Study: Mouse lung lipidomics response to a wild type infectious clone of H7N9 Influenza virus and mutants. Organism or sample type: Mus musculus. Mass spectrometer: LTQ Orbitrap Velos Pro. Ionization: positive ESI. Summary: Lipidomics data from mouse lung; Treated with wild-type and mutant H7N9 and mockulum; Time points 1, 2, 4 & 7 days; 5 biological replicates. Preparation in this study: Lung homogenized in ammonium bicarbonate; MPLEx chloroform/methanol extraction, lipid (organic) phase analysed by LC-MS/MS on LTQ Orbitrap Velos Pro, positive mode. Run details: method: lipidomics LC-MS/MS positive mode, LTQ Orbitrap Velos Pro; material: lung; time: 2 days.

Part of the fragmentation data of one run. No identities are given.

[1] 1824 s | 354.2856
strong (>30%): 103.0128 174.9907 337.1963
medium (5-30%): 266.9485 336.3114
weak (<5%): 309.0902

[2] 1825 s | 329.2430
strong (>30%): 251.0233 252.9283 311.1550
medium (5-30%): 175.0334 177.0720 195.0389 197.0970 253.8474 255.1362 268.2518 269.0952 284.1765 312.2701
weak (<5%): 136.9343 183.0842 187.1004 252.0876 297.2683

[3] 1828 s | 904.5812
strong (>30%): 817.4976 818.5905 886.7046 887.7329
medium (5-30%): 597.9912 599.3770 603.5385 620.3182 719.5950 772.2435 819.5062 844.7982 845.7032 856.5667 859.7208 868.4124 873.2423 885.9712

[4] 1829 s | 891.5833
strong (>30%): 607.2502 706.7678 804.5447 833.4696 845.6168 861.5790 873.7709 891.5785
medium (5-30%): 506.6140 552.4128 606.2650 706.1554 805.5701 809.5796 828.7207 846.4406 855.4546 859.9215

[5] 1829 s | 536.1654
strong (>30%): 149.0451 281.0517 299.0624 415.0374
medium (5-30%): 167.0556 221.0847 223.0639 239.0954 326.9665 341.0185 344.9768 359.0295
weak (<5%): 100.1124 147.0658 225.0431 355.0698

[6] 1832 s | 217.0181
strong (>30%): 155.0510 157.0919 173.0667 176.0392 199.0884
medium (5-30%): 115.1319 129.1069 143.0923 147.1626 158.0863 175.0499 183.1261 200.1790
weak (<5%): 83.1066 95.0715 111.0546 113.9583 185.1250

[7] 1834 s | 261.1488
strong (>30%): 243.2227 244.2740
medium (5-30%): 129.1220 137.1708 149.1026 161.0175 163.0450 165.0981 171.1181 173.0677 177.1165 178.9207 187.1690 199.1200 201.1357 215.1800 218.9546 226.0789

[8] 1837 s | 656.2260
strong (>30%): 355.0586 371.1072 445.1332 593.1609
medium (5-30%): 207.0027 223.0274 297.1411 638.5316 639.5594
weak (<5%): 267.0488 429.1428 431.3483 519.0886 520.7014 575.5792 580.5403 611.0146 637.5439

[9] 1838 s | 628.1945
strong (>30%): 341.3445 342.2948
medium (5-30%): 269.3010 355.2737 371.1473 547.4533 565.5713 567.8373 592.9327 609.7618 610.4883 611.4071
weak (<5%): 223.0753 337.2748 433.1388 540.4638 564.7844 570.3802

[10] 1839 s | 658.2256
strong (>30%): 223.0159 355.0663 357.0651 371.1001 372.0955 373.1237 447.1823 594.9545 640.4673 641.5079
medium (5-30%): 223.8820 225.0364 356.1403 445.1086 446.1809 582.5004 613.5706 639.4853

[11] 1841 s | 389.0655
strong (>30%): 326.2018 344.2520 371.2953 372.2360
medium (5-30%): 164.1823 166.9647 170.1934 267.2932 271.0764 277.2582 279.2761 305.0977 310.2193 325.0937 330.1943 331.0892 353.2921 370.2711

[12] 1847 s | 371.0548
strong (>30%): 128.9888 147.0230 241.1304 259.1652 328.9930
medium (5-30%): 111.0161 194.9965 294.9877 311.0873 353.1567 355.0703
weak (<5%): 260.0266 268.8077 287.0243

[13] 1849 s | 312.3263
strong (>30%): 267.0990 276.2814 294.2192 295.2039
medium (5-30%): 183.1234 191.1623 213.0775 225.1730 227.0256 238.1923 247.2138 249.0605 252.2654 253.2592 256.2972 268.1684 270.1333 271.0602

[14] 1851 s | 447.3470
strong (>30%): 141.0997 289.1243 431.1068
medium (5-30%): 99.1324 149.0229 307.1564 402.1542 429.4239 430.4661 447.3452
weak (<5%): 166.9981 293.3019 303.1791 335.2430 383.3768 384.2880 411.1791 439.0522

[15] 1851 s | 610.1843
strong (>30%): 221.0844 285.0099 355.0701
medium (5-30%): 149.0450 239.0950 266.9990 281.0514 299.0620 344.9764 400.9850 415.0371 418.9958
weak (<5%): 167.0552 225.0432

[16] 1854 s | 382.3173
strong (>30%): 103.0603 175.0783 364.3666
medium (5-30%): 323.3669 337.2729
weak (<5%): 222.2498 303.3168 326.2295 338.0465 341.2758 346.3900 365.3672

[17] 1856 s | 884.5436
strong (>30%): 797.5059
medium (5-30%): 184.0732 465.2382 513.2362
weak (<5%): 103.9388 180.8065 188.8776 207.9947 289.0596 302.7861 329.8714 567.6746 579.4899 650.9221

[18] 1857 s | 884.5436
strong (>30%): 797.6556
medium (5-30%): 699.6544 798.6344 866.7097
weak (<5%): 624.6697 650.2915 666.2585 667.5358 683.8954 754.7587 799.5925 824.6831 825.6940 826.5251 847.6864 848.6559 854.6525 867.7646

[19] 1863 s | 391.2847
strong (>30%): 113.0867 148.9749 279.1148
medium (5-30%): 166.9973 261.0659
weak (<5%): 141.0916 233.0389 289.0830 373.3480

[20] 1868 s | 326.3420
strong (>30%): 250.9556 308.1250
medium (5-30%): 174.9057 266.0750 267.2345 268.2024 281.1705 284.1967 294.2787 309.2002
weak (<5%): 123.1052 163.0974 183.0357 238.1364 249.1204 262.8638 285.0899 298.2825

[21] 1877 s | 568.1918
strong (>30%): 371.0411 519.0757
medium (5-30%): 505.4795 523.2948 550.3687
weak (<5%): 355.1274 463.2597 503.1996 510.3944 549.6869 551.2236

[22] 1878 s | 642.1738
strong (>30%): 579.0572
medium (5-30%): 505.0322 563.0804 596.5870 597.3087 624.5044
weak (<5%): 313.2170 431.0760 489.1642 561.3936 568.3861 581.5583 582.4868 584.3707 623.5740 625.5328

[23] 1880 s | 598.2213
strong (>30%): 373.0469 521.1050
medium (5-30%): 371.0322 372.0757 505.1595 520.3134
weak (<5%): 357.0918

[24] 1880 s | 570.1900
strong (>30%): 373.1289 521.2576
medium (5-30%): 371.0598 372.1252 507.3764 520.4868 552.2032 553.3837
weak (<5%): 283.1167 311.2847 385.4059 465.3528 483.3658 485.4807 525.4904 533.8821

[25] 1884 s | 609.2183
strong (>30%): 355.1224 511.5128 563.5555 590.5890 591.4777
medium (5-30%): 267.1450 268.1418 415.3918 461.4347 479.3639 520.8964 545.7631 546.5596 549.5122 550.7400 551.6030 575.5835 592.5194

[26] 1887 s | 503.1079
strong (>30%): 149.0449 281.0513 299.0620 344.9765 415.0370
medium (5-30%): 147.0658 167.0555 221.0843 239.0950 326.9657 341.0180 359.0289

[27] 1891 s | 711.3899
strong (>30%): 613.4587 653.4053 666.4688 693.5653
medium (5-30%): 377.3216 389.4060 425.4045 526.4276 569.5566 579.5167 597.6395 607.6250 635.4730 648.4187 651.3777 676.5326 692.9270 694.7079

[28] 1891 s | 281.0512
strong (>30%): 281.0518
medium (5-30%): 265.0202
weak (<5%): 104.9924 179.0929 221.1404 266.9994

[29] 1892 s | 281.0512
strong (>30%): 263.1257
medium (5-30%): 123.1392 193.1220 221.1698 223.0709 235.2216 245.1357 264.1456
weak (<5%): 105.0215 137.1231 149.0648 163.2018 165.0870 167.1041 169.0835 206.9085 238.8735 253.2119

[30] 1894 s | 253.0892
strong (>30%): 194.9708 210.9567 235.1101
medium (5-30%): 123.1223 151.1236 168.9576 193.1497 197.1540 207.1898 217.1574
weak (<5%): 111.0917 156.8411 165.0925 177.0068 179.0761 199.2292 211.9021 225.1229

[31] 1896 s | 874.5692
strong (>30%): 689.6417 787.5674 856.5535
medium (5-30%): 183.9766 575.5300 590.4637 756.6011 800.5846 814.6388 824.7424 838.7167 842.5881
weak (<5%): 524.3359 690.3148 815.4386 816.3607 839.8442 857.1709

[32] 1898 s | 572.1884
strong (>30%): 523.0858 554.2675
medium (5-30%): 373.0374 374.1414 375.1957 473.4143 509.4356 512.2658 514.4260 527.2624 529.4801 555.4675 563.9043
weak (<5%): 371.2412 457.2481 487.0692 536.3979 537.4883

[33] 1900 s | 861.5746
strong (>30%): 592.2188
medium (5-30%): 498.3004 648.4194 676.6759 774.5908 787.6152 843.7593
weak (<5%): 213.0810 219.2162 486.2306 524.3001 647.6312 770.6614 788.6360 825.7397 844.7209

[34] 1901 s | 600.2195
strong (>30%): 523.1594
medium (5-30%): 373.1006 374.0959 375.0703 507.2143 522.2762 582.4576
weak (<5%): 313.3315 359.1096 371.2477 372.1828 519.5332 521.1268 537.4429 555.4908 581.6896 583.5115

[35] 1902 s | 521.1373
strong (>30%): 282.9771 505.0634
medium (5-30%): 280.9627 281.9589 502.4064 503.3319 504.3899
weak (<5%): 299.0423 366.3594 416.9606 475.3900 476.3841

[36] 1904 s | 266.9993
strong (>30%): 249.1339
medium (5-30%): 99.0863 123.0974 153.1256 155.0655 168.9319 179.2226 207.0900 209.1523 211.0254 221.1868 225.1582 231.1313 239.1931 248.2648 250.1514
weak (<5%): 157.1420 193.0023

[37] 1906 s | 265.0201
strong (>30%): 247.1880
medium (5-30%): 109.0354 123.1109 139.1811 149.0771 175.1526 193.0979 205.2527 207.1291 219.1044 223.1215 237.1944 246.2367 248.2205
weak (<5%): 127.1037 191.1914 195.1085 206.1260

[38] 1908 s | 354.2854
strong (>30%): 103.0767 175.0970 337.2571
medium (5-30%): 266.9896 336.2058
weak (<5%): 309.2574

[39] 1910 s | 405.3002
strong (>30%): 99.1279 113.1117 127.0660 141.0788 247.0329 261.0075 275.0863 289.0571 387.2638
medium (5-30%): 148.9208 233.0293 265.1660 279.0737 293.2465 307.2337 342.2698 345.3244 405.3041

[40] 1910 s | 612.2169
strong (>30%): 355.0697 356.0703 357.0678
medium (5-30%): 149.0449 221.0842 223.0807 239.0949 281.0508 283.0479 285.0096 286.0097 287.0066 299.0623 300.0638 301.0605 402.9823 417.0349 420.9931

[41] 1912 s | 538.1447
strong (>30%): 104.1072 149.0450 283.0486 299.0623 301.0596 417.0348
medium (5-30%): 151.0414 167.0557 184.0732 221.0831 223.0660 281.0523 282.0518 300.0625 344.9780 345.9781 346.9756 361.0273

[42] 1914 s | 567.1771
strong (>30%): 522.0701 548.4360 549.4749
medium (5-30%): 184.0717 223.0498 281.1203 282.0832 299.2523 479.1286 485.2838 503.4680 504.3161 507.3961 509.3506 520.9680 523.1015 531.2266 550.5161

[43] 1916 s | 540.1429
strong (>30%): 522.9307
medium (5-30%): 283.0454 459.4417 477.3452 479.4130 482.4743 495.4190 507.1696 521.5742 523.6174
weak (<5%): 323.3283 340.3465 355.3635 435.2474 455.1021 480.4677 494.4822 504.3950

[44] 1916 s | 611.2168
strong (>30%): 149.0449 221.0844 239.0950 281.0523 285.0099 286.0098 299.0619 355.0700 356.0706
medium (5-30%): 222.0843 240.0964 267.9992 282.0514 300.0623 345.9753 400.9864 401.9836 419.9942

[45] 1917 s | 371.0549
strong (>30%): 195.0362
medium (5-30%): 116.9683 268.9502 310.9974 329.0079 371.0550
weak (<5%): 118.9838 159.0150 285.0101 353.0441 355.0701

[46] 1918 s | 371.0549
strong (>30%): 259.1042 328.9800 355.0785
medium (5-30%): 111.0190 129.0036 147.0110 194.9958 241.1120 295.0017 311.1392 353.1153 354.1073
weak (<5%): 259.7499 269.0291 313.1048 325.2664 329.8953 352.3060

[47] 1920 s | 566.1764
strong (>30%): 521.0211 548.3423
medium (5-30%): 184.1304 223.0802 281.0503 297.1434 298.9992 372.0719 462.0374 468.7318 503.3023 506.4232
weak (<5%): 353.9317 485.3780 491.5101 505.3608 521.6337 531.0858

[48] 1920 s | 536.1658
strong (>30%): 149.0451 281.0515 299.0622 415.0373
medium (5-30%): 167.0556 221.0846 223.0637 239.0949 341.0183 344.9767 359.0291 503.1077
weak (<5%): 147.0658 225.0429 297.0822 326.9660

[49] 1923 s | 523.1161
strong (>30%): 281.0430 282.9881 504.3799 505.2764
medium (5-30%): 223.0052 225.0641 282.0264 297.1023 299.0557 301.0208 459.4166 460.3619 463.2990 477.5256 478.4336 481.1961 487.4686 507.0939

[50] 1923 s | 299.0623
strong (>30%): 95.0861 103.0539 111.0435 116.9071 133.8655 137.0961 151.0235 173.1145 217.1099 225.1259 249.0381 256.0762 279.1591 280.2636 281.1899

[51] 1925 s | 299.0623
strong (>30%): 281.1946 282.2056 283.0934
medium (5-30%): 187.0931 199.1939 225.1501 239.1889 253.1896 254.1282 257.1210 263.2418 267.2127 280.2722 283.7766
weak (<5%): 155.1844 217.1284 255.1900 258.1029

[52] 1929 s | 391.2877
strong (>30%): 113.1122 148.9479 279.0988
medium (5-30%): 166.9733 260.9745
weak (<5%): 233.1324 247.0859 275.0805 373.3432

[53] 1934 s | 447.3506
strong (>30%): 141.0279 289.0344 431.1889
medium (5-30%): 85.0997 148.9224 307.2134 357.1001 384.2426 391.1786 402.3586 429.4923 430.4752
weak (<5%): 141.9111 166.9590 303.0142 335.0945 342.9408 428.8243

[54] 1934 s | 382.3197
strong (>30%): 103.0755
medium (5-30%): 382.3177
weak (<5%): 91.9393 94.0757 103.1044 116.1476 145.0212 174.9533 341.1249 364.1974

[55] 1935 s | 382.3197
strong (>30%): 103.0457 175.0331 364.2211
medium (5-30%): 323.2038 337.2066 346.2431 365.4005
weak (<5%): 195.0032 252.2672 277.0481 280.1992 283.1971 291.2871 304.0555 319.2663 322.2616 347.2492 351.9731

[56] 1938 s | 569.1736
strong (>30%): 506.4492 523.4092 524.2702 551.4765
medium (5-30%): 281.3220 300.2275 301.0118 309.1308 428.6878 464.3194 481.2744 488.3500 492.6649 505.5953 520.1473 533.5040 550.4872 552.3735

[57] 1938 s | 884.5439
strong (>30%): 797.5054
medium (5-30%): 184.0734 227.2006 465.2303 513.2368
weak (<5%): 104.9985 121.9475 123.1538 250.9399 384.8698 473.4790 494.9813 590.7816 591.9135 610.3193 650.9762 691.0338 737.5950

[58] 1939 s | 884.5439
strong (>30%): 797.5929
medium (5-30%): 699.6534 798.6313 866.5802 867.5532
weak (<5%): 227.1495 584.3076 645.0450 681.6355 784.0886 811.2073 824.0535 824.6958 826.5304 828.6411 841.5237 848.5653 852.6504

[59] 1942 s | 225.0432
strong (>30%): 207.0935 208.9852
medium (5-30%): 141.0967 165.0561 179.2203 183.0181 189.2162 208.1266
weak (<5%): 115.0853 127.1709 149.1326 155.1562 163.0794 167.2155 193.0914 197.1541 210.8925

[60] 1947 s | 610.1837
strong (>30%): 285.0099 355.0701
medium (5-30%): 149.0450 221.0845 239.0949 281.0512 299.0622 344.9768 400.9852 415.0369 418.9959
weak (<5%): 167.0555 225.0427 266.9989
